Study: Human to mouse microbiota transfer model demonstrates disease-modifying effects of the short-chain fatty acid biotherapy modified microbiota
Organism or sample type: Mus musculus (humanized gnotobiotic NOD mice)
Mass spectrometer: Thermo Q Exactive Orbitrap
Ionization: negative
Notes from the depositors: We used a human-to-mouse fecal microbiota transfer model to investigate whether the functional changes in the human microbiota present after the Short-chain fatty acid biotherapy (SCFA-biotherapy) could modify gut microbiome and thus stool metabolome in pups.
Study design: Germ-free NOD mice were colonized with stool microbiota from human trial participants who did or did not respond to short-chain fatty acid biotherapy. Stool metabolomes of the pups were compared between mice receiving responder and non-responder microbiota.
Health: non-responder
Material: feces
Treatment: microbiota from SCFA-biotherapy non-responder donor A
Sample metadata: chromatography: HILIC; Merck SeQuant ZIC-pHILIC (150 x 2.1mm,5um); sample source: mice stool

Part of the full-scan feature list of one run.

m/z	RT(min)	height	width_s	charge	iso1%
106.041	0.73	1.0e6	4	-	-
106.041	1.41	1.1e6	4	-	-
106.041	1.60	9.8e5	4	1	5
106.041	2.11	1.2e6	4	1	5
106.041	2.85	9.8e5	4	-	-
487.305	2.91	9.0e5	13	1	29
713.472	2.91	3.6e5	8	1	33
94.980	2.99	7.7e5	4	-	-
461.750	3.07	1.3e6	17	2	41
865.500	3.08	9.6e5	14	-	-
867.512	3.08	2.8e5	9	-	-
573.451	3.10	1.6e6	15	-	-
653.510	3.10	6.7e5	8	1	41
571.436	3.10	5.6e5	8	-	-
587.431	3.10	4.7e5	8	-	-
449.248	3.10	4.4e5	8	-	-
435.232	3.10	3.5e5	9	-	-
633.510	3.10	3.3e5	6	1	41
817.502	3.10	3.2e5	11	1	75
557.456	3.10	3.0e5	5	-	-
461.247	3.12	2.6e6	16	-	-
714.510	3.12	6.4e5	11	1	56
737.481	3.12	4.2e5	4	-	-
625.474	3.12	3.5e5	7	-	-
565.445	3.12	3.3e5	6	-	-
387.155	3.12	3.3e5	8	-	-
667.514	3.12	2.8e5	6	-	-
451.844	3.12	2.7e5	5	-	-
453.859	3.12	2.6e5	6	-	-
923.504	3.13	5.6e5	13	-	-
727.493	3.13	4.2e5	8	-	-
629.477	3.13	3.3e5	7	-	-
661.359	3.13	2.9e5	6	-	-
312.299	3.13	2.7e5	5	-	-
473.275	3.13	2.6e5	7	-	-
106.041	3.15	9.1e5	6	-	-
551.335	3.15	8.3e5	9	-	-
631.495	3.15	7.1e5	10	-	-
551.467	3.15	4.0e5	6	-	-
521.291	3.15	3.7e5	5	-	-
475.288	3.16	1.6e6	12	-	-
639.496	3.16	9.9e5	11	-	-
866.503	3.16	6.9e5	14	-	-
740.515	3.16	6.9e5	10	-	-
577.481	3.16	6.1e5	9	-	-
295.729	3.16	4.6e5	5	-	-
460.346	3.16	3.9e5	5	-	-
591.462	3.18	2.3e6	14	-	-
321.109	3.18	9.7e5	3	-	-
660.356	3.18	7.3e5	10	-	-
592.295	3.18	6.4e5	6	-	-
339.326	3.18	5.6e5	6	-	-
94.980	3.19	1.2e6	14	-	-
535.305	3.19	5.9e5	5	-	-
594.481	3.21	1.8e6	16	-	-
356.731	3.21	1.4e6	6	2	60
463.287	3.21	1.3e6	10	-	-
505.299	3.21	8.1e5	11	-	-
523.306	3.22	2.0e6	12	1	40
595.491	3.22	1.6e6	9	-	-
281.290	3.22	1.5e6	5	-	-
475.341	3.22	1.4e6	5	-	-
303.726	3.22	1.3e6	4	-	-
563.268	3.22	1.1e6	5	-	-
525.323	3.22	1.1e6	7	-	-
337.311	3.24	2.2e6	12	-	-
568.465	3.24	1.6e6	12	-	-
495.309	3.25	2.6e6	15	-	-
441.300	3.25	1.7e6	5	-	-
537.322	3.27	1.5e6	7	-	-
311.168	3.28	2.5e6	13	-	-
549.287	3.36	2.4e6	13	-	-
537.488	3.37	2.7e6	8	-	-
92.065	3.40	2.3e6	17	-	-
359.222	3.46	2.6e6	28	-	-
467.275	3.54	2.5e6	11	-	-
375.253	3.56	2.1e6	16	-	-
513.287	3.57	2.6e6	12	-	-
92.066	3.59	1.7e6	41	-	-
225.186	3.60	2.5e6	10	-	-
281.188	3.60	2.3e6	10	-	-
367.248	3.62	2.3e6	21	-	-
283.191	3.62	1.9e6	4	-	-
282.235	3.63	2.4e6	10	-	-
482.301	3.63	1.9e6	8	-	-
357.264	3.65	1.8e6	17	-	-
185.155	3.65	1.4e6	7	-	-
567.461	3.66	1.8e6	22	-	-
259.206	3.68	2.4e6	52	-	-
260.170	3.68	2.0e6	5	-	-
235.170	3.69	2.3e6	14	-	-
564.269	3.69	2.0e6	8	-	-
570.316	3.69	1.7e6	6	-	-
461.328	3.69	1.7e6	8	-	-
275.148	3.69	1.5e6	5	-	-
397.258	3.71	1.6e6	13	-	-
225.160	3.72	1.8e6	9	-	-
511.271	3.72	1.7e6	12	-	-
225.150	3.72	1.6e6	11	-	-
356.288	3.74	2.5e6	31	-	-
321.206	3.74	2.3e6	18	-	-
270.252	3.74	1.2e6	6	-	-
445.331	3.75	2.6e6	14	-	-
317.134	3.75	2.2e6	7	-	-
484.314	3.75	2.1e6	11	-	-
311.295	3.75	1.7e6	31	-	-
314.119	3.77	2.5e6	40	-	-
375.217	3.77	2.0e6	10	-	-
455.352	3.77	1.9e6	35	-	-
447.348	3.78	2.0e6	7	-	-
460.244	3.78	1.8e6	12	-	-
571.287	3.80	1.7e6	7	-	-
285.206	3.81	2.1e6	9	-	-
277.175	3.81	2.0e6	7	-	-
552.336	3.83	2.4e6	11	-	-
549.288	3.83	2.2e6	40	-	-
247.664	3.83	2.0e6	11	-	-
243.223	3.83	1.8e6	10	-	-
265.147	3.83	9.6e5	5	-	-
307.191	3.84	2.4e6	23	-	-
512.269	3.86	2.3e6	15	-	-
535.472	3.86	1.9e6	7	-	-
500.310	3.86	1.5e6	13	-	-
169.087	3.86	1.4e6	8	-	-
275.130	3.87	2.2e6	5	-	-
349.238	3.87	1.6e6	9	-	-
493.335	3.87	1.6e6	6	-	-
373.237	3.87	1.6e6	5	-	-
91.040	3.87	1.4e6	8	-	-
179.593	3.89	2.6e6	21	-	-
188.101	3.89	2.5e6	14	-	-
515.299	3.89	2.3e6	9	-	-
267.160	3.89	2.2e6	25	-	-
467.275	3.89	1.6e6	8	-	-
324.633	3.90	2.5e6	5	-	-
582.340	3.90	2.2e6	35	-	-
325.183	3.90	1.6e6	6	-	-
281.207	3.92	2.1e6	9	-	-
325.238	3.92	2.0e6	25	-	-
359.280	3.92	1.7e6	50	-	-
494.297	3.92	1.5e6	8	-	-
297.207	3.92	1.4e6	8	-	-
461.362	3.93	2.2e6	18	-	-
580.325	3.93	2.0e6	46	-	-
431.316	3.95	2.2e6	26	-	-
447.311	3.95	2.2e6	53	-	-
582.282	3.95	1.9e6	28	-	-
584.355	3.95	1.8e6	28	-	-
227.129	3.95	1.8e6	7	-	-
263.632	3.95	1.6e6	12	-	-
250.144	3.95	1.3e6	12	-	-
162.023	3.95	1.1e6	6	-	-
275.148	3.96	2.6e6	21	-	-
239.165	3.96	1.5e6	5	-	-
524.299	3.98	1.7e6	8	-	-
291.638	3.98	1.5e6	12	-	-
594.278	3.99	2.0e6	24	-	-
323.186	3.99	1.3e6	5	-	-
476.277	4.01	2.3e6	27	-	-
445.331	4.01	2.1e6	22	-	-
357.228	4.01	1.6e6	6	-	-
143.107	4.02	2.5e6	19	-	-
225.160	4.02	1.6e6	14	-	-
219.175	4.04	2.6e6	33	-	-
353.233	4.04	1.8e6	14	-	-
394.231	4.05	1.9e6	23	-	-
484.314	4.05	1.8e6	6	-	-
557.329	4.07	1.8e6	44	-	-
342.239	4.07	1.7e6	11	-	-
233.102	4.07	1.6e6	5	-	-
351.217	4.08	2.2e6	52	-	-
390.202	4.08	2.1e6	12	-	-
199.134	4.08	2.1e6	16	-	-
387.237	4.08	1.7e6	9	-	-
187.096	4.10	2.4e6	16	-	-
459.311	4.11	1.9e6	33	-	-
395.243	4.11	1.8e6	52	-	-
292.197	4.11	1.4e6	9	-	-
297.207	4.13	2.1e6	20	-	-
332.251	4.13	1.8e6	15	-	-
280.204	4.13	1.6e6	5	-	-
307.191	4.14	2.1e6	21	-	-
397.259	4.14	2.0e6	19	-	-
94.980	4.14	1.8e6	32	-	-
431.098	4.14	1.5e6	7	-	-
367.248	4.14	1.5e6	13	-	-
285.243	4.14	1.5e6	16	-	-
197.118	4.14	1.5e6	18	-	-
809.467	4.16	2.4e6	43	-	-
340.188	4.16	1.2e6	5	-	-
519.325	4.17	2.0e6	35	-	-
195.102	4.17	1.0e6	12	-	-
324.633	4.19	2.4e6	9	-	-
512.268	4.19	2.2e6	33	-	-
270.183	4.19	2.2e6	7	-	-
477.357	4.19	2.0e6	28	-	-
254.125	4.19	1.4e6	12	-	-
272.231	4.19	1.3e6	18	-	-
461.362	4.19	1.3e6	7	-	-
225.150	4.19	1.2e6	9	-	-
